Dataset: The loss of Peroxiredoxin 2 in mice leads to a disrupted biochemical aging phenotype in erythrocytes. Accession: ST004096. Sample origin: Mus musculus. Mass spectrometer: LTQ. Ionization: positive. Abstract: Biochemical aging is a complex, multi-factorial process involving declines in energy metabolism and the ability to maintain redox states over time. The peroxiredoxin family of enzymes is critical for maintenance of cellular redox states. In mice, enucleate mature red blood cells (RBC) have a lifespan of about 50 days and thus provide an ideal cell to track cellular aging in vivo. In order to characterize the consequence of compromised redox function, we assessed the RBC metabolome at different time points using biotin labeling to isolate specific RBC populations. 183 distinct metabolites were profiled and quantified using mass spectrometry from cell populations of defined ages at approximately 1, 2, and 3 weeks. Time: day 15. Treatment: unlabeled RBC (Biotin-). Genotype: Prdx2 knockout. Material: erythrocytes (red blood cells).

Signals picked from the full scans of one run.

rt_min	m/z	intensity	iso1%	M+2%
4.69	674.2	3.7e4	-	-
4.69	668.1	1.5e4	-	-
4.69	353.3	1.4e4	-	-
4.69	536.3	1.3e4	-	-
4.69	539.1	1.1e4	-	-
4.70	550.1	5.6e4	-	-
4.70	148.3	3.8e4	-	-
4.70	683.1	3.7e4	-	-
4.70	541.9	2.1e4	-	-
4.70	546.5	2.1e4	-	-
4.70	670.3	1.4e4	-	-
4.70	404.4	1.1e4	-	-
4.70	555.5	2.2e4	54	-
4.70	693.9	2.2e4	-	-
4.70	552.5	2.1e4	-	-
4.70	681.2	1.5e4	-	-
4.70	435.4	1.2e4	-	-
4.70	686.3	1.1e4	-	-
4.71	705.2	5.1e4	-	-
4.71	559.7	4.0e4	-	-
4.71	410.8	3.8e4	-	-
4.71	564.3	3.2e4	56	-
4.71	562.8	2.9e4	-	-
4.71	689.7	2.3e4	39	-
4.71	696.5	2.0e4	-	-
4.71	553.7	1.5e4	-	-
4.71	685.4	1.3e4	-	-
4.71	836.1	1.1e4	-	-
4.72	567.8	7.5e4	-	-
4.72	548.3	5.0e4	-	-
4.72	711.8	3.2e4	34	-
4.72	707.4	3.0e4	31	-
4.72	573.3	2.8e4	-	-
4.72	550.9	2.6e4	-	-
4.72	413.0	2.3e4	-	-
4.72	343.3	2.2e4	-	-
4.72	146.2	1.7e4	-	-
4.72	566.1	1.6e4	-	-
4.72	393.2	1.6e4	-	-
4.72	423.1	1.4e4	-	-
